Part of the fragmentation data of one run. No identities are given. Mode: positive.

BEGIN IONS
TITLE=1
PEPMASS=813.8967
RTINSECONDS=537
86.0958 100
128.1062 12
136.0750 11
269.1856 45
421.2451 14
552.3375 35
736.3506 4
END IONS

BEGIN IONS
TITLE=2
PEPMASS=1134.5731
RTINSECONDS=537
150.0909 16
215.1381 16
243.0790 27
308.1602 69
326.1709 9
386.2068 15
420.1595 30
467.2495 9
1116.5621 100
1131.6046 8
END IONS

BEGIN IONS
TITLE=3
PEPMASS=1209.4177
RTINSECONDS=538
188.1274 11
216.1222 16
243.1121 28
382.1968 100
400.2074 46
498.1015 28
500.1001 27
513.2910 33
1127.4626 63
1129.4628 69
END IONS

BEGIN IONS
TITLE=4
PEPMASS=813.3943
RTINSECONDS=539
86.0958 100
128.1064 17
136.0751 11
266.1500 13
269.1856 49
356.2175 8
421.2437 22
439.2545 6
552.3386 36
813.3940 70
END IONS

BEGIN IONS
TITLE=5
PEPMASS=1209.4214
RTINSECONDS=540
188.1283 12
216.1229 17
243.1127 29
382.1977 100
400.2079 47
498.1016 27
500.1012 24
513.2915 29
1127.4633 64
1129.4629 77
END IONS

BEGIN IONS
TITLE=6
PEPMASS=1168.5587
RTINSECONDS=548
181.1333 30
209.1280 62
229.9998 26
231.1339 25
308.1604 38
400.2079 23
466.1158 81
1148.4680 100
1150.5466 54
1151.5486 34
END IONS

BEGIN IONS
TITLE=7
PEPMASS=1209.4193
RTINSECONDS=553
216.1227 17
243.1119 32
356.1948 7
382.1966 100
400.2070 48
498.1014 29
500.1008 25
513.2913 32
1127.4628 63
1129.4623 78
END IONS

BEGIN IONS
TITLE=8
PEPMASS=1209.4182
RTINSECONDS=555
188.1275 12
216.1222 19
243.1126 37
382.1967 100
400.2078 51
498.1016 28
500.0999 28
513.2916 31
1127.4612 66
1129.4608 82
END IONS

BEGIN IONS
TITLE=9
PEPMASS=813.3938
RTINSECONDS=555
86.0958 100
156.1018 5
201.1230 5
266.1497 31
269.1861 67
356.2183 8
421.2440 26
552.3395 23
776.3792 8
813.3943 71
END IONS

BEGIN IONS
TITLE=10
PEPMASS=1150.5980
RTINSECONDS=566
150.0904 26
215.1380 21
243.1120 52
308.1598 52
324.1547 47
420.1907 100
483.2434 14
596.3284 12
1130.5712 30
1132.5868 100
END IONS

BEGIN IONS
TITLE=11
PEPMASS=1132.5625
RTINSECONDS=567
150.0909 32
179.0810 16
215.1382 35
243.0792 81
295.1652 20
308.1593 34
324.1544 20
391.1973 17
420.1581 67
1114.5439 100
END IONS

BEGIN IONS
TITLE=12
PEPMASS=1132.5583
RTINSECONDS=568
150.0907 23
179.0808 15
215.1388 34
243.0791 72
295.1644 16
308.1599 23
391.1968 16
420.1584 63
1114.5438 100
1130.5729 16
END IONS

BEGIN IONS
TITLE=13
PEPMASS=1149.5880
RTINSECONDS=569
150.0905 36
215.1379 29
243.1122 62
308.1601 41
324.1549 22
420.1905 100
1130.5742 72
1132.5837 57
1133.5914 27
1149.5844 50
END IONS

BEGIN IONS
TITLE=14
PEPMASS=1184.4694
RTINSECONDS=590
215.1384 100
225.1226 25
243.1124 46
308.1602 29
384.2123 74
391.1973 45
409.2081 34
550.2859 54
1164.4563 30
1166.4567 35
END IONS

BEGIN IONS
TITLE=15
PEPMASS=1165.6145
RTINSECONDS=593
215.1384 83
243.1124 44
308.1600 42
384.2122 37
391.1960 37
409.2067 24
420.1911 68
550.2856 68
1147.5991 38
1165.6096 100
END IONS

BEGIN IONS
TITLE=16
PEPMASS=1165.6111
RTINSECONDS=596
150.0909 26
215.1384 49
243.1127 44
308.1596 31
384.2130 25
391.1978 25
420.1914 100
550.2861 38
1147.6001 29
1165.6097 86
END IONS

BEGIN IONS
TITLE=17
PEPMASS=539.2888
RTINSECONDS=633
85.0274 7
95.0850 9
109.0279 18
111.0437 17
132.9954 16
150.0907 7
184.0735 20
239.2372 20
520.3398 6
539.2886 100
END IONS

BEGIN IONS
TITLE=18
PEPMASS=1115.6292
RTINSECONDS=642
150.0909 24
209.1284 34
215.1387 11
239.2368 21
313.2735 38
331.2841 39
386.2069 88
557.2986 10
1097.6217 31
1115.6328 100
END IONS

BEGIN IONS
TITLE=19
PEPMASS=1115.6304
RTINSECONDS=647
150.0913 26
181.1336 12
209.1288 36
239.2372 23
313.2740 35
331.2857 28
386.2079 84
557.3010 11
1097.6265 30
1115.6389 100
END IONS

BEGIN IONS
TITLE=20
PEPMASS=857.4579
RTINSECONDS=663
142.0854 31
150.0909 15
215.1385 13
243.1114 9
265.2513 8
357.3001 18
384.2113 5
486.7613 16
566.3054 100
END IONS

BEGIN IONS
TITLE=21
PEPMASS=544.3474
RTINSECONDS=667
100.1106 5
137.0589 14
236.1494 22
512.3219 17
544.3449 100
END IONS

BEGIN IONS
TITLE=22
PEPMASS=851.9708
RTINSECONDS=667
142.0860 22
197.1290 4
215.1388 11
243.1123 6
313.2726 5
486.7616 15
552.3076 4
566.3055 100
END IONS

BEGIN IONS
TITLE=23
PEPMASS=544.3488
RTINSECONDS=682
100.1120 4
137.0602 12
236.1490 29
544.3470 100
END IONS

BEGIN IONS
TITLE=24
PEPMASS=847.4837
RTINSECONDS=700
239.2374 7
273.1853 22
291.1955 13
313.2735 100
347.2217 6
365.2325 29
539.2874 7
603.4602 24
621.4706 7
847.4838 12
END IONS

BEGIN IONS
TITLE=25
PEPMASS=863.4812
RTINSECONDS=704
229.1428 16
239.2368 9
271.1693 9
289.1790 45
313.2729 100
363.2154 10
381.2262 15
467.3721 11
601.4435 13
619.4540 30
END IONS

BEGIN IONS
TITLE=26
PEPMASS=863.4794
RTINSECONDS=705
229.1424 10
271.1686 8
289.1790 36
313.2732 100
363.2158 8
381.2266 17
467.3715 7
601.4448 10
619.4541 31
637.4627 7
END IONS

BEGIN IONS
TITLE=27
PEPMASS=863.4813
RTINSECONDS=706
95.0854 8
229.1443 9
271.1696 7
289.1798 43
313.2736 100
363.2169 8
381.2281 18
601.4460 9
619.4564 32
863.4808 7
END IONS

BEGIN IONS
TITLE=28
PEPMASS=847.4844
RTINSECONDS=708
95.0854 6
239.2367 8
273.1853 23
289.1799 7
291.1961 14
313.2744 100
365.2327 23
603.4619 24
621.4708 8
847.4825 9
END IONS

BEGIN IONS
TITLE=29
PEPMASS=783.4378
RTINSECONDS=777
111.0440 6
203.0913 26
239.2365 6
313.2737 100
441.3200 23
459.3321 8
END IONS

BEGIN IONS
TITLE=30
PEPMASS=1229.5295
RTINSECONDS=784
215.1178 12
228.0017 11
243.1130 33
308.1610 19
498.1017 35
500.0996 37
1209.5140 22
1211.5146 27
1227.5270 78
1229.5262 100
END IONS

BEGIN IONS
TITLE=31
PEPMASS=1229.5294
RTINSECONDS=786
215.1172 13
228.0015 12
243.1124 35
308.1601 19
498.1016 44
500.0995 43
1209.5154 26
1211.5135 36
1227.5271 79
1229.5259 100
END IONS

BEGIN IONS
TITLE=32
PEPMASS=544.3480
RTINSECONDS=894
100.1125 7
137.0609 15
236.1500 31
512.3224 18
544.3478 100
END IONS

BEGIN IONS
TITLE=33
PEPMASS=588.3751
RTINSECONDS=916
86.0963 5
104.1070 100
132.1021 28
313.2747 6
588.3741 69
END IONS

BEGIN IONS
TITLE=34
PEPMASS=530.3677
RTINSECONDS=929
104.1069 38
160.0978 17
234.1342 16
290.1607 53
304.1767 16
402.2506 22
442.2805 61
512.3603 12
528.3494 9
530.3690 100
END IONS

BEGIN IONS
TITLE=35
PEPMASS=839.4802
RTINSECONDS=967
95.0859 5
184.0742 44
248.9919 14
301.2023 35
313.2745 36
341.0402 43
375.2393 8
579.2710 13
839.4819 100
END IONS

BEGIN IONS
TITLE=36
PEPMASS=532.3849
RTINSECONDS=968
116.1069 20
160.0975 25
218.1401 5
234.1349 17
290.1609 46
304.1767 9
402.2502 80
532.3846 100
END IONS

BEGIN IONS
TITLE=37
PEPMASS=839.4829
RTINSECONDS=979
184.0735 39
230.9807 5
248.9908 14
301.2015 37
313.2746 32
335.2582 15
341.0391 43
519.2465 8
579.2687 15
839.4826 100
END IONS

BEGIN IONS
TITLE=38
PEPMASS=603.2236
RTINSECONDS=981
95.0854 6
392.2322 8
484.1899 6
498.2046 34
527.2073 23
603.2244 100
END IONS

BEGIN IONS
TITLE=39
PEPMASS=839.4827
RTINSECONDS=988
184.0738 46
267.0035 14
301.2020 36
313.2747 35
341.0395 45
359.0514 6
375.2411 13
579.2673 16
601.2540 13
839.4830 100
END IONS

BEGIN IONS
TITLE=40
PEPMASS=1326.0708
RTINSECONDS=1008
97.1006 3
111.1178 3
125.1321 3
407.4254 3
415.4311 12
433.4403 29
451.4504 20
469.4620 14
487.4724 57
663.5393 100
END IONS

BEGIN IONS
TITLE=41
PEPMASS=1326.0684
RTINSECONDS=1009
97.1004 3
111.1164 2
137.1326 2
407.4247 4
415.4312 12
433.4407 28
451.4516 21
469.4619 17
487.4725 55
663.5393 100
END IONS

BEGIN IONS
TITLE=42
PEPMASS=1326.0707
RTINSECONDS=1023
97.1010 3
111.1167 3
141.0554 3
407.4264 4
415.4305 12
433.4406 33
451.4514 21
469.4618 15
487.4718 62
663.5400 100
END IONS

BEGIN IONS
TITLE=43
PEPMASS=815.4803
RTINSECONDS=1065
86.0959 5
184.0733 63
248.9923 21
305.0185 16
313.2732 44
341.0389 50
351.2386 14
577.2535 17
815.4817 100
END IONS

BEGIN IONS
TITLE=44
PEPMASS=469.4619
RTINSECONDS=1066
81.0697 64
95.0848 80
109.1007 44
236.1501 100
433.4420 39
END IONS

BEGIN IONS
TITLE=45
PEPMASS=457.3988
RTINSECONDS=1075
70.0645 12
88.0741 4
116.0699 53
457.3995 100
END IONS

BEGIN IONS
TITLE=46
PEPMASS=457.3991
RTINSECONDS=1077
70.0644 12
74.0230 5
88.0752 5
116.0700 45
457.3993 100
END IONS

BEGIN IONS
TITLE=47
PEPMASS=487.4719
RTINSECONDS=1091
73.0270 3
86.0957 4
104.1065 100
132.1015 19
END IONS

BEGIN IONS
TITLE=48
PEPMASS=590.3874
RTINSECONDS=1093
104.1064 100
132.1016 31
178.1069 4
588.4107 11
590.3884 83
END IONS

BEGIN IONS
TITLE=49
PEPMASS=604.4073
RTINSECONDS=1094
86.0961 4
104.1066 100
132.1011 26
264.2687 5
604.4045 71
END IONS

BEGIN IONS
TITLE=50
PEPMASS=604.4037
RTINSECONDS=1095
104.1065 100
132.1015 31
264.2675 5
604.4040 81
END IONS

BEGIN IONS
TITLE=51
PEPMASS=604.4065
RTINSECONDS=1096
86.0957 4
104.1066 100
132.1014 30
604.4040 72
END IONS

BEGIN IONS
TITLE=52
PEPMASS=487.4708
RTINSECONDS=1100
81.0688 3
95.0846 4
104.1063 100
132.1013 19
433.4405 3
END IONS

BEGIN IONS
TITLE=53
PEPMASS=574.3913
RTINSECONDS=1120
81.0694 4
104.1065 78
132.1009 21
380.3162 5
574.3948 100
END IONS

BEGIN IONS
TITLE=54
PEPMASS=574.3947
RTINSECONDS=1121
86.0959 4
104.1065 87
132.1013 28
407.4227 4
574.3940 100
END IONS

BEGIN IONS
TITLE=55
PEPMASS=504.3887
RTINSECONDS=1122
86.0954 4
104.1064 100
132.1016 21
504.3885 61
END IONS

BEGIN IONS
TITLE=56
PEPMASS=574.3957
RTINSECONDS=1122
86.0955 4
104.1065 100
132.1017 29
574.3947 77
END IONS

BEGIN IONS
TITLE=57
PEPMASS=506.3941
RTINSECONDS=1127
86.0960 4
104.1064 100
132.1014 21
504.3885 54
END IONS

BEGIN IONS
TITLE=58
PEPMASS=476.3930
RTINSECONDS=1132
86.0966 3
104.1063 100
132.1012 16
474.3778 37
476.3936 63
END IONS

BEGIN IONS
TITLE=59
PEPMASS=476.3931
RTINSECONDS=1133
86.0957 3
104.1063 100
132.1014 18
474.3784 23
476.3940 70
END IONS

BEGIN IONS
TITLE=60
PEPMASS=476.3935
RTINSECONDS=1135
86.0958 3
104.1067 100
132.1015 18
474.3802 14
476.3950 60
END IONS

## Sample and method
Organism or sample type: Dichothrix
Mass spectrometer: impact II
Preparation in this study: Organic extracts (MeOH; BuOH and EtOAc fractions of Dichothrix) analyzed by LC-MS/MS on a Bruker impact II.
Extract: butanol
Project: Sea Urchin Feeding studies
Repository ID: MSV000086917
